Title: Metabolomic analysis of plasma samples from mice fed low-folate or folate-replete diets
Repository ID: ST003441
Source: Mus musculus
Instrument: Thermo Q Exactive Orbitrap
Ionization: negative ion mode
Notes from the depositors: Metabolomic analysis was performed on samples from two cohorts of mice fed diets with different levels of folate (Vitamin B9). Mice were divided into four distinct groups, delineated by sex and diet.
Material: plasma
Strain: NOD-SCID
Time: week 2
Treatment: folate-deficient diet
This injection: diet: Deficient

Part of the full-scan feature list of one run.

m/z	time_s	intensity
154.948	778	9.4e5
166.055	791	1.3e6
94.981	800	3.3e6
145.099	816	4.6e6
94.981	821	3.3e6
313.187	825	5.1e5
166.055	833	1.1e6
173.105	837	2.9e6
172.958	837	1.2e6
154.948	837	5.7e5
166.055	838	1.1e6
172.958	841	1.3e6
178.060	846	5.0e5
173.105	847	9.1e6
131.083	847	3.0e6
369.199	847	1.0e6
195.087	847	8.6e5
183.113	851	1.5e6
94.981	855	3.4e6
166.055	857	1.0e6
94.981	858	3.4e6
166.055	868	1.1e6
94.981	870	3.2e6
166.055	874	1.2e6
94.981	875	3.3e6
166.055	882	1.2e6
154.948	885	8.7e5
166.055	896	1.3e6
166.055	899	1.3e6
94.981	904	3.4e6
166.055	911	1.3e6
154.948	911	1.1e6
112.938	917	1.3e6
154.948	928	1.3e6
172.958	933	2.6e6
154.948	937	1.3e6
166.055	939	1.3e6
172.958	940	2.7e6
194.906	940	5.4e5
94.981	944	3.4e6
238.892	946	8.8e5
94.981	952	3.5e6
89.025	952	7.6e5
94.981	961	3.5e6
154.948	979	1.5e6
94.981	985	3.4e6
166.055	992	1.3e6
232.925	993	8.3e5
172.958	995	2.9e6
154.948	995	1.5e6
94.981	997	3.4e6
94.981	1003	3.3e6
94.981	1024	3.4e6
154.948	1024	1.3e6
166.055	1038	1.2e6
94.981	1048	3.3e6
162.961	1057	1.4e6
91.022	1064	5.3e5
82.975	1069	6.0e5
864.725	1071	5.5e5
162.955	1071	5.3e5
268.925	1073	1.6e7
166.958	1073	6.3e6
184.968	1073	5.0e6
202.953	1073	1.6e6
272.922	1073	1.4e6
144.976	1073	1.3e6
897.710	1073	5.3e5
228.920	1073	5.3e5
162.960	1074	7.9e7
506.833	1074	1.2e7
312.915	1074	9.7e6
546.825	1074	6.2e6
96.988	1074	2.3e6
559.816	1074	1.7e6
348.388	1074	1.1e6
310.936	1074	7.7e5
844.728	1074	6.8e5
484.851	1074	6.6e5
228.932	1075	8.5e7
334.897	1075	4.6e7
400.869	1075	4.5e7
294.904	1075	4.2e7
188.940	1075	4.2e7
122.968	1075	3.9e7
440.862	1075	2.0e7
347.887	1075	1.3e7
206.950	1075	1.3e7
140.978	1075	1.3e7
367.883	1075	1.1e7
100.986	1075	9.0e6
718.765	1075	3.0e6
930.695	1075	2.8e6
665.781	1075	1.8e6
314.901	1075	1.5e6
579.812	1075	1.3e6
771.749	1075	1.3e6
145.984	1075	1.2e6
738.761	1075	1.2e6
791.745	1075	1.1e6
877.714	1075	7.2e5
526.829	1075	5.6e5
758.759	1075	5.4e5
612.800	1076	9.6e6
824.730	1076	6.3e6
632.796	1076	1.6e6
685.780	1076	1.5e6
80.012	1076	1.3e6
401.371	1076	1.2e6
652.792	1076	1.1e6
453.851	1076	8.8e5
82.975	1076	7.4e5
376.908	1076	5.8e5
295.406	1076	5.0e5
94.981	1077	2.5e6
246.943	1077	1.1e6
368.385	1077	1.0e6
270.943	1077	8.5e5
228.923	1077	5.1e5
908.713	1077	4.9e5
204.971	1078	1.2e6
336.901	1078	9.5e5
384.895	1091	5.6e5
212.959	1092	1.6e6
318.923	1092	7.2e5
278.930	1092	6.4e5
146.987	1095	1.7e6
350.871	1095	7.9e5
416.843	1095	7.3e5
244.906	1096	2.0e6
310.878	1096	1.2e6
204.914	1098	3.4e6
178.934	1098	1.1e6
94.981	1100	3.2e6
156.952	1100	8.0e5
326.852	1100	7.5e5
138.942	1102	2.2e6
260.880	1102	1.3e6
89.025	1102	5.3e5
182.932	1103	6.6e5
220.888	1104	3.2e6
154.916	1104	7.9e5
342.826	1104	5.8e5
276.854	1105	7.9e5
198.906	1105	6.3e5
116.960	1106	5.7e6
72.970	1106	2.0e6
236.862	1106	1.6e6
160.950	1106	1.4e6
95.986	1106	1.2e6
139.976	1106	5.5e5
94.981	1117	3.2e6
172.958	1128	8.6e5
166.055	1134	1.1e6
154.948	1138	6.2e5
166.055	1140	1.1e6
172.958	1145	1.6e6
94.981	1149	3.1e6
166.055	1162	1.1e6
172.958	1176	2.2e6
154.948	1176	1.1e6
166.055	1176	1.1e6
172.958	1184	2.3e6
94.981	1185	3.0e6
166.055	1185	1.1e6
94.981	1195	2.8e6
